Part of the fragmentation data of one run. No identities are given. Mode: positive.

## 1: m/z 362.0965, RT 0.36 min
85.0306 15
97.0278 23
98.9762 12
110.9751 12
127.0388 14
145.0486 33
158.9954 21
161.0158 23
170.0318 13
170.9972 32
173.0237 12
177.0060 23
179.0220 13
182.0323 54
182.9959 18
185.0098 14
189.0075 19
191.0382 100
195.0168 15
200.0422 42
201.0054 42
203.0506 11
207.0184 13
213.0044 11
219.0169 35
231.0176 14
237.0260 28
243.0168 13
261.0271 61
263.0607 18
272.0648 20
279.0389 77
280.0428 13
305.0850 15
321.0497 21
347.0929 22

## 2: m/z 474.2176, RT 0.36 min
85.0293 2
86.0953 26
132.0776 3
132.1009 100
133.1035 5
145.0489 7
163.0595 11

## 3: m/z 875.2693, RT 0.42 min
353.0927 4
362.0966 100
363.0988 6
364.0986 2
533.1540 11
533.6548 6
534.1522 2

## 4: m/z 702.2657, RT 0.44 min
127.0384 2
145.0493 13
163.0591 39
164.0627 3
191.0382 3
200.0418 2
263.0599 5
272.0642 12
281.0675 6
321.0464 4
325.1116 14
326.1201 2
343.1256 3
353.0902 14
362.0970 100
363.0977 4
365.1042 15

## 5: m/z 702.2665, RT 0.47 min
127.0379 3
145.0502 9
163.0601 34
263.0617 3
272.0637 8
281.0675 4
325.1122 16
343.1241 5
344.0844 3
353.0918 15
362.0970 100
363.1002 4
365.1056 15

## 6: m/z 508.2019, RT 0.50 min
91.0378 2
120.0798 100
120.1048 3
121.0833 4
127.0430 2
145.0697 2
149.0568 5
163.0588 5
166.0856 47
167.0888 4
182.0348 2
191.0370 6
200.0515 2
204.0880 3
242.0534 3
249.0898 2
261.0265 4
263.0586 3
264.0656 9
272.0611 2
279.0380 6
332.0902 3
344.0848 4
362.0911 6
365.1059 15
366.1165 3

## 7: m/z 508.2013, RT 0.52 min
103.0538 4
120.0796 100
120.1109 4
121.0807 10
138.0585 4
145.0491 6
147.0751 3
149.0591 13
166.0851 53
167.0913 6
168.0621 4
168.0985 3
182.0295 10
185.0153 3
186.0767 4
191.0367 12
197.0315 3
200.0373 3
204.1198 3
226.0453 3
227.0460 3
234.0624 4
261.0286 5
263.0648 6
264.0602 5
273.0707 5
279.0406 7
281.0791 4
309.0349 3
321.0501 7
337.0902 5
347.0886 5
353.0947 8
362.0927 13
365.1059 30
426.1264 3

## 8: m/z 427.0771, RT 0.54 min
98.9730 4
99.0139 7
121.0085 4
138.0574 6
138.9927 4
140.9876 8
141.0317 4
148.0001 5
149.0271 5
161.0098 10
170.9931 11
173.0075 5
177.0105 16
179.0237 6
185.0113 6
186.0171 4
187.9876 4
189.0129 7
195.0063 4
201.0224 8
203.0198 8
207.0179 8
212.0041 4
219.0174 18
237.0265 24
238.0421 5
261.0273 62
262.0334 6
272.0620 4
279.0403 100
281.0443 5
297.0521 5
299.0453 5
309.0948 5
321.0580 14
328.9858 6

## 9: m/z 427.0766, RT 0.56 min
98.9741 14
138.0564 13
139.9948 10
140.9922 9
143.0024 6
158.9952 6
161.0102 7
170.9991 14
177.0098 6
179.0217 10
182.0418 8
189.0078 25
191.0372 10
194.9953 15
196.9879 8
198.9915 6
201.0075 20
203.0223 17
204.0885 6
214.0208 7
219.0177 46
231.0143 5
237.0269 14
241.0522 6
253.0318 7
261.0280 76
263.0506 6
279.0408 100
280.0430 21
285.0329 6
297.0558 7
321.0503 18
362.0836 6
365.0967 7
367.1937 6
405.0574 6

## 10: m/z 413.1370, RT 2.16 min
119.0373 6
136.0605 69
136.1384 7
137.0553 6
162.0409 100
163.0433 9
197.0123 5
223.0670 5
246.9190 5
246.9889 6
255.8973 7
256.9666 5
265.8383 5
281.1017 16
282.0906 7
287.9293 6
301.0993 8
337.1947 10
337.2240 5
340.2234 7
353.9406 6
357.2310 7
359.2533 7
372.9793 5

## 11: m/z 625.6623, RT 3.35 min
125.9892 2
247.9314 2
291.9381 4
329.9550 2
352.9554 3
353.9612 2
393.9656 3
413.9726 3
455.9964 4
456.9893 3
458.0024 2
476.0063 3
476.9982 3
477.9904 4
478.9958 7
540.0029 14
541.0089 10
542.0009 2
558.0267 3
559.0110 5
622.0284 62
623.0316 100
624.0350 19

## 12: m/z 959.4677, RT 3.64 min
86.0939 5
96.0444 7
116.0714 5
171.0811 6
182.0682 5
183.1478 37
185.1626 8
187.1060 5
189.1201 6
211.1445 20
286.1759 100
287.1792 25
292.0985 6
337.0981 6
562.4162 6
715.6323 7
726.9008 5
787.8726 5
830.6137 6
835.6680 7
836.0534 6
850.9109 5
858.6505 5
858.9219 6
859.7560 5
865.3494 5
888.4244 6
899.4124 5

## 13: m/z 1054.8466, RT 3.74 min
129.0726 6
183.1514 23
211.1447 27
212.1416 7
228.1708 100
229.1023 6
229.1707 16
233.0794 10
302.1816 7
327.2313 6
351.0270 6
485.2892 5
485.7145 5
622.0225 8
660.8326 6
718.7524 6
745.2929 7
818.0857 7
839.3807 6
839.8404 5
846.3826 6
888.3942 5
896.3782 7
903.8647 5
927.1685 6
939.7614 7
944.7886 6
945.7844 6
970.0927 5
978.7834 11
979.1271 15
979.7814 6
980.1274 10
1024.4187 8
1052.5944 6
1054.8353 6

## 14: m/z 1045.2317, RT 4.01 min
132.0755 75
136.0745 30
169.1316 40
183.1466 28
197.1315 32
205.1176 37
211.1411 31
230.1100 55
243.1086 100
252.1087 41
280.1664 63
298.1766 55
372.1516 70
408.2287 35
415.2545 44
448.2240 43
464.2304 33
485.2383 63
486.2365 29
572.3259 49
572.8270 38
598.3181 52
599.3237 29
644.8332 40
645.3357 45
666.3493 43
687.8833 40
701.3734 42
782.9034 47
783.4149 36
784.9372 41
785.9404 30
862.4810 55
933.5128 33
987.0206 40
996.0107 31

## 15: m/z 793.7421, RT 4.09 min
183.1495 20
184.1497 9
185.0544 12
203.0667 10
211.1423 17
213.0865 100
214.0875 12
228.1680 12
231.0615 26
242.1526 10
284.1225 81
286.1293 10
298.1725 12
311.2057 9
328.1126 22
339.2014 24
340.2094 13
399.1481 14
443.1404 17
444.1414 11
502.2774 12
514.1782 45
615.3497 10
615.8341 11
622.3484 30
622.6953 25
623.0215 13
716.7249 18
717.0450 14
717.3893 27
717.7247 9
755.4133 19
755.9227 13
763.9232 81
764.4210 58
764.9254 28

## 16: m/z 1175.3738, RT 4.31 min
126.0548 17
138.0535 54
144.0620 7
168.0631 65
169.0664 9
186.0756 38
187.0773 14
197.1256 12
198.1300 8
204.0862 81
205.0864 9
211.1472 8
258.1134 8
297.2054 6
325.1949 7
326.1885 7
366.1415 100
367.1444 18
407.1598 7
424.2531 17
495.2958 8
495.3691 7
509.3146 19
608.3751 12
622.3934 13
666.3586 7
695.3795 8
722.4743 7
723.4906 7
784.9651 7
834.5347 7
862.4971 6
893.8616 7
974.5876 7
1039.1772 8
1173.7701 7

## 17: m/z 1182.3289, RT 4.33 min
110.0690 13
157.1323 19
169.1315 18
183.1496 14
185.1281 69
197.1255 19
298.2086 100
341.2175 17
411.3025 15
426.2360 26
448.2289 18
464.2234 15
525.3502 13
572.3292 24
577.3066 14
636.3636 15
666.3577 15
712.3939 15
729.4062 16
740.3706 14
783.4424 13
784.9476 21
785.4407 34
849.9615 15
862.4727 33
863.4753 23
895.5339 18
906.5198 16
933.5215 17
974.5630 13
988.5504 17
989.0467 14
1143.6537 73
1144.6519 37
1145.6609 14
1182.3284 37

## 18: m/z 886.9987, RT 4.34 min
136.0797 18
157.1308 37
169.1355 30
183.1482 17
185.1284 90
197.1275 31
205.1170 59
226.1230 27
228.1350 23
280.1673 49
298.2104 100
299.2112 24
341.1827 17
365.2072 23
365.7052 22
372.1538 20
405.2203 18
408.2208 19
415.2560 26
426.2318 18
448.2293 39
456.2736 17
456.7802 17
464.2323 24
476.2320 19
485.2364 22
519.2722 19
572.3270 30
577.3158 17
615.3605 18
666.3486 17
729.3992 31
730.3985 16
849.9732 27
862.4697 41
863.4953 24

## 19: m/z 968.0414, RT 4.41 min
101.0711 38
136.0741 41
169.1314 68
183.1457 43
197.1292 82
211.1438 65
226.1201 68
230.1124 53
252.1057 58
280.1656 100
296.1993 34
298.1763 35
316.1821 47
325.1861 38
396.2272 33
413.7269 61
424.2546 41
426.2331 59
448.2326 39
464.2222 34
478.3027 32
509.3106 54
522.7919 84
523.3032 66
567.2881 58
603.3445 33
603.8478 42
608.3736 36
660.3834 38
691.3499 34
721.4653 54
729.4024 75
763.4177 58
834.4485 41
834.5441 32
939.5533 47

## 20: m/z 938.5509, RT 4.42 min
212.1102 7
217.1176 100
218.1245 15
228.1346 8
255.0972 8
258.1111 9
261.1202 16
297.1048 7
314.1382 10
325.1886 13
331.1642 33
332.1624 11
372.1517 13
396.2268 12
495.2991 11
509.3060 11
538.8304 19
539.3230 9
539.3563 7
572.3356 7
603.3463 25
603.8492 30
608.3799 12
622.3914 12
623.3942 8
659.8918 16
660.3939 16
660.8929 8
716.4238 14
716.9282 13
721.4521 12
722.4578 10
773.4776 8
834.5507 10
835.5491 10
929.5392 14

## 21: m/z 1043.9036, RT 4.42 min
111.0452 12
169.1323 10
183.1505 17
204.0885 20
211.1372 10
226.1170 89
227.1200 22
309.1480 9
323.1703 11
327.1585 17
341.1825 100
342.1870 18
356.1833 9
408.2637 10
420.2142 9
440.2461 15
493.2687 11
511.3000 19
535.3064 9
565.3264 8
623.8223 8
624.3672 29
625.3806 9
709.3375 20
719.3802 15
726.3566 16
808.3945 14
825.4279 18
826.4408 16
885.9576 9
886.4899 9
887.4791 16
888.4797 14
905.4938 15
906.4766 14
942.5346 10

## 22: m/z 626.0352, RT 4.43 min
86.0991 3
211.1090 3
217.1186 17
226.1269 3
227.1765 4
228.1400 4
267.9662 3
285.9492 3
297.1079 3
326.1874 3
329.9517 3
331.9561 4
332.9528 3
333.9454 3
343.9254 3
353.9469 2
371.9619 3
394.9738 4
396.2198 4
411.9859 2
413.9709 3
455.9883 3
470.3804 3
474.7929 3
475.9937 6
478.9843 4
506.0045 3
509.3078 4
541.0042 6
542.0108 3
559.0178 4
608.3733 6
620.0602 3
622.0305 22
623.0309 100
624.0338 38

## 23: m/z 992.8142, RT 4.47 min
136.0767 26
169.1326 81
183.1476 41
197.1273 100
205.1163 69
211.1433 68
230.1116 33
280.1695 60
282.1808 28
298.1752 49
396.2237 41
408.2238 44
415.2556 39
426.2357 73
448.2257 49
456.7785 28
470.2726 27
470.7797 26
495.2904 40
509.3106 29
572.3295 74
572.8287 53
577.3033 26
589.2991 26
603.3453 42
608.3829 45
622.3933 31
659.8880 59
666.3544 32
721.4615 46
722.4608 26
729.3991 81
862.4781 84
863.4889 43
933.5272 40
939.5359 39

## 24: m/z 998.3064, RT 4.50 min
101.0718 29
110.0703 31
169.1338 88
183.1504 40
197.1281 100
205.1185 40
211.1445 40
230.1131 24
252.1103 31
280.1657 70
282.1796 26
296.1969 29
298.1748 33
325.1857 72
396.2276 52
415.2513 28
424.2535 45
426.2324 58
448.2283 44
467.2994 22
495.2913 65
509.3094 36
538.8243 28
572.3266 41
603.3502 32
603.8530 24
608.3784 41
622.3921 29
721.4606 45
722.4664 31
729.3953 33
730.4094 21
862.4774 31
863.4857 25
884.4599 24
998.3072 81

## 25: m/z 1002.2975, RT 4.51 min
110.0701 44
136.0705 18
169.1320 48
183.1471 22
186.0739 17
197.1295 100
204.0871 22
205.1179 20
211.1460 27
258.1096 17
280.1632 19
282.1790 17
299.1738 21
313.1880 16
325.1870 51
326.1931 18
379.1937 16
396.2310 25
415.2550 30
424.2508 34
448.2273 18
495.2937 42
509.3081 34
540.3326 16
603.3583 19
604.3472 20
608.3817 28
609.3785 20
666.3496 17
721.4606 31
722.4578 17
998.0516 18
998.2936 27
998.5509 32
998.8135 36
1002.2919 66

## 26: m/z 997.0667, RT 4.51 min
110.0706 40
136.0780 29
169.1356 59
183.1485 40
197.1281 100
205.1186 69
211.1421 42
230.1123 68
280.1665 61
282.1806 26
298.1767 54
325.1867 45
379.1710 23
396.2226 40
415.2538 37
424.2532 36
426.2336 55
448.2330 48
495.2902 53
509.3122 33
572.3244 51
572.8309 42
603.3516 32
608.3743 53
622.3908 26
659.8901 37
660.3936 26
666.3591 30
721.4652 52
722.4639 29
729.4069 33
730.4086 24
834.5489 35
862.4800 45
863.4828 33
933.5109 32

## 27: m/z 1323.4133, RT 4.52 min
110.0722 9
126.0563 9
169.1339 21
183.1503 7
197.1284 42
252.1094 8
274.0905 13
296.1983 16
297.1969 10
313.1856 12
325.1860 21
366.1357 13
396.2223 24
424.2573 23
448.2261 13
467.3072 8
495.2911 29
496.2941 9
509.3079 21
510.3134 8
529.2948 9
580.3869 9
608.3785 29
609.3824 9
622.3888 10
666.3661 10
721.4597 26
785.4359 11
834.5407 24
862.4905 16
863.4805 11
948.5748 8
1118.6305 8
1143.6478 11
1144.6566 7
1323.4116 100

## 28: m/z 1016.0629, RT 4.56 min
110.0676 23
143.1178 22
169.1324 90
183.1490 34
197.1270 65
205.1178 42
211.1453 31
212.0978 15
252.1044 16
268.1607 21
280.1650 36
298.1770 25
299.1743 15
313.1835 26
325.1884 100
326.1963 21
396.2241 63
408.2243 22
415.2538 34
426.2342 27
448.2263 18
456.2725 26
470.2746 20
470.7780 15
509.3100 36
572.3322 35
577.3057 15
622.3897 20
623.3899 16
711.4030 21
729.4049 30
730.4097 18
792.5068 18
862.4691 38
933.5164 32
973.5446 30

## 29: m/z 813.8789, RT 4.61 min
86.0935 15
101.0716 17
110.0720 24
115.0840 15
136.0752 22
169.1348 44
183.1485 88
185.1648 54
197.1286 24
198.1236 16
199.1782 18
211.1423 28
213.1585 55
226.1171 60
227.1733 18
233.1288 35
243.1067 20
252.1111 15
261.1255 19
310.2169 23
325.1859 29
326.1872 18
354.1752 100
436.2243 15
436.2539 24
453.2424 42
454.2457 19
474.2746 14
524.3237 14
552.3192 21
553.3099 18
564.3184 19
578.2994 18
663.3778 31
762.4528 17
776.4802 19

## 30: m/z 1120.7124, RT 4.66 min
136.0751 19
169.0930 21
183.1474 35
197.1263 21
211.1449 49
217.1310 22
226.1173 100
227.1148 20
245.1287 36
261.1273 15
268.1638 41
282.1817 18
318.1443 32
340.1628 35
341.1801 14
344.1966 19
367.2349 34
410.2397 57
422.2354 14
437.2236 20
453.2460 31
465.2116 20
473.2385 35
549.3259 17
566.3234 24
578.3026 26
677.3966 16
776.4697 14
788.4307 15
889.5482 18
924.9838 15
1037.5500 17
1038.0471 21
1038.5482 15
1053.9159 17
1088.8579 17

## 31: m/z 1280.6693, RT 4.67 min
169.0937 47
169.1309 25
183.1487 69
211.1444 87
226.1179 100
233.1273 34
245.1259 45
261.1252 27
268.1644 80
282.1768 38
318.1445 49
340.1622 59
344.1943 32
367.2357 54
410.2406 78
411.2426 26
437.2127 27
453.2454 53
465.2140 48
473.2396 52
480.3185 39
523.3195 36
550.2946 39
566.3239 45
578.2993 54
671.3951 34
889.5471 31
975.5555 28
1037.5504 48
1038.0414 42
1038.5583 29
1135.6063 48
1136.1134 95
1136.6135 60
1137.1083 32
1242.7034 41

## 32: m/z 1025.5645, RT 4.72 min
129.1011 7
183.1444 8
186.0711 7
197.1273 5
198.1246 14
211.1442 12
226.1171 49
230.1127 13
245.1290 7
248.1226 7
323.1792 10
325.1902 7
327.1673 10
328.1511 8
339.2012 8
344.1869 6
345.1761 100
346.1815 23
347.1883 5
354.1779 9
408.2520 6
436.2497 17
480.3137 6
555.3115 10
566.3001 5
573.8121 6
594.4116 6
600.2600 7
604.3220 6
622.3640 6
622.8442 8
668.4070 6
697.3524 6
780.4224 16
879.4947 7
959.5215 5

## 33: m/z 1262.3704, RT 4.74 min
136.0754 22
169.0960 37
183.1482 41
198.1220 25
211.1423 47
212.1513 20
217.1342 20
226.1192 100
227.1052 23
268.1642 67
282.1803 41
318.1459 38
340.1615 44
344.2014 19
367.2331 53
410.2382 54
411.2437 26
437.2173 28
453.2461 42
465.2152 25
473.2444 35
480.3170 22
550.3026 25
566.3279 59
578.3004 38
636.3027 20
683.3700 20
776.4666 27
973.5005 24
973.9946 23
974.5068 31
1071.5596 74
1072.0565 97
1072.5651 41
1073.0522 22
1128.6041 23

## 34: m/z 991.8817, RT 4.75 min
183.1493 10
211.1424 11
226.1187 67
227.1246 7
230.1122 6
244.1300 4
248.1260 4
282.1810 3
323.1722 7
324.1849 4
324.2236 5
327.1635 10
328.1547 10
339.1642 5
339.2048 5
342.1824 4
345.1778 100
346.1785 23
405.2325 3
419.2343 4
436.2570 30
437.2526 7
452.2886 6
470.2410 6
555.3083 8
571.8123 5
581.2971 4
598.2985 10
628.3550 7
697.3697 9
722.3434 4
780.4230 11
781.4440 4
835.4365 10
836.4279 4
923.5015 4

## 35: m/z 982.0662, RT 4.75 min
115.0865 20
136.0756 23
169.0954 34
183.1492 32
197.1278 20
198.1208 29
211.1429 58
217.1338 18
218.1333 16
226.1185 100
227.1221 15
233.1267 19
240.1310 17
245.1310 25
268.1652 31
297.1943 19
318.1727 15
324.2209 16
340.1657 35
340.1871 30
344.1973 48
367.2271 18
410.2377 26
452.2184 19
473.2428 37
480.3141 20
549.3388 17
566.3317 50
578.3199 27
677.3989 16
699.3363 20
872.9156 17
873.4135 19
889.5395 32
915.4843 15
974.0051 37

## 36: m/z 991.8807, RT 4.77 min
115.0873 7
183.1457 13
197.1288 4
198.1232 13
211.1425 13
226.1170 84
227.1228 5
230.1147 8
231.0992 5
248.1237 10
323.1722 9
324.2299 6
325.1838 6
327.1641 14
328.1556 8
339.2046 5
345.1775 100
346.1778 22
347.1837 5
388.1674 5
408.2616 10
436.2557 31
437.2592 16
452.2821 6
470.2439 6
488.2703 5
555.3121 10
556.3148 4
571.8127 7
572.3179 7
572.8207 6
598.2952 11
628.3567 5
697.3738 5
722.3445 6
780.4221 11

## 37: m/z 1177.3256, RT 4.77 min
169.0966 34
183.1483 49
211.1431 32
217.1327 26
226.1191 83
233.1268 19
245.1291 37
268.1672 58
282.1800 22
318.1462 33
324.2296 24
340.1630 43
367.2352 34
410.2394 53
411.2388 20
437.2115 19
453.2461 45
465.2117 21
473.2395 32
480.3204 29
566.3273 48
578.2970 32
636.2973 19
776.4664 19
965.1004 21
973.5018 51
974.0026 36
975.5620 22
1071.5569 72
1072.0601 100
1072.5635 41
1073.0765 18
1127.2072 27
1127.5305 19
1128.6088 19
1143.6208 19

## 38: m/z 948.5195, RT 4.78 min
183.1466 33
184.1494 11
185.0887 25
187.1431 14
211.1428 47
217.1331 16
226.1173 42
239.1731 15
242.1138 21
243.1364 11
245.1273 14
268.1270 93
269.1286 20
286.1420 100
287.1484 17
310.2149 12
325.1974 14
326.2090 27
339.2038 16
353.2137 22
354.1750 27
363.2048 13
365.2202 12
371.2277 44
381.2111 49
382.2193 23
399.2260 44
439.2890 13
453.2451 15
507.2199 29
508.2311 11
552.3137 22
579.3141 11
803.4685 11
905.4370 15
948.5107 40

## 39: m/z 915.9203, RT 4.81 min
120.0792 15
136.0731 34
169.0954 20
169.1311 16
183.1189 17
183.1484 60
198.1239 27
199.1441 20
211.1441 66
217.1316 34
226.1199 100
226.1571 66
227.1212 29
233.1294 27
252.1075 15
261.1249 38
268.1647 21
282.1780 20
337.1497 16
340.1632 48
354.1745 18
365.2218 16
410.2404 53
436.2564 23
453.2487 19
473.2419 28
480.3229 26
487.2815 16
552.3171 17
566.3270 31
578.3010 32
598.3198 16
649.6683 31
699.3330 18
861.4523 27
890.4064 19

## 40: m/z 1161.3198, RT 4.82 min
120.0796 18
136.0756 22
169.0956 29
183.1472 44
197.1275 25
198.1272 24
211.1436 56
217.1353 20
226.1179 100
233.1267 24
244.1649 20
245.1253 38
261.1251 20
268.1688 30
315.2027 21
318.1444 18
324.2265 25
340.1618 50
367.2318 20
410.2398 36
436.2567 22
437.2188 19
453.2485 23
465.2110 29
473.2389 57
550.3034 22
566.3284 23
578.3043 28
619.8236 26
620.3348 25
621.3351 17
677.4155 25
717.8998 21
776.4664 25
872.9196 19
889.5508 28

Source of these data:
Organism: Homo sapiens
Mass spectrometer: maXis
Method: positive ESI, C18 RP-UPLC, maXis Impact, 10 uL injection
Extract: methanol-water (4:1)
Material: breast milk
Clinical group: healthy
Keywords: breast milk, GNPS, SEED CMI
Accession: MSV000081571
